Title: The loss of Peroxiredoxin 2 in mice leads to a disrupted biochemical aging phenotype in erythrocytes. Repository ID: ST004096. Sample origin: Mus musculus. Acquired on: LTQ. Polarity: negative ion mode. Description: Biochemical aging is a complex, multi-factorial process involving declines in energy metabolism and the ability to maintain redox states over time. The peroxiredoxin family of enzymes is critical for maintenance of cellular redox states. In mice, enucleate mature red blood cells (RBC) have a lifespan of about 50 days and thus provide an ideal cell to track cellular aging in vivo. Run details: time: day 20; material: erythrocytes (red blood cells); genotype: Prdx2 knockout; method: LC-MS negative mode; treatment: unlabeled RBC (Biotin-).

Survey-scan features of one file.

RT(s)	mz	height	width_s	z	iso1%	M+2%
243	204.1	5.4e4	2	1	13	6
243	314.8	2.5e4	2	1	31	-
243	587.8	1.8e4	2	-	-	-
243	157.3	4.2e5	3	-	-	-
243	156.4	5.5e4	3	-	-	-
244	604.1	1.7e4	4	1	29	12
246	143.2	2.0e5	2	1	13	-
246	664.3	3.1e4	2	1	40	14
256	253.2	1.7e4	2	-	-	-
260	106.4	2.3e4	5	-	-	-
262	512.3	7.7e4	2	1	24	10
262	229.0	3.6e4	4	-	-	-
265	106.4	3.3e4	12	-	-	-
267	347.9	5.6e4	2	1	21	4
273	211.1	2.6e4	3	-	-	-
276	157.2	1.3e5	2	-	-	-
276	145.0	4.8e4	132	-	-	-
279	293.1	1.8e5	2	1	20	5
281	243.2	3.8e5	2	1	15	2
282	524.1	1.7e4	2	1	21	18
283	375.0	2.8e4	2	1	23	-
284	305.1	4.9e4	2	1	21	6
288	424.8	8.3e4	2	1	7	2
288	362.9	3.8e4	2	1	23	-
289	311.1	3.9e4	2	1	30	-
291	313.2	4.2e4	2	1	19	10
295	250.9	2.1e4	3	-	-	-
296	190.3	7.2e6	2	1	10	1
296	236.1	8.1e4	2	1	19	-
296	381.1	4.3e4	1	1	19	4
296	187.4	2.3e4	2	-	-	-
296	189.5	1.7e6	2	-	-	-
296	188.5	2.0e5	2	-	-	-
296	257.2	2.9e4	2	1	18	-
296	235.2	2.5e4	2	-	-	-
297	171.2	8.1e4	2	-	-	-
298	297.2	5.3e4	2	1	25	-
298	311.1	1.8e4	2	-	-	-
300	645.1	3.3e4	2	1	41	-
301	339.3	2.6e4	2	1	23	-
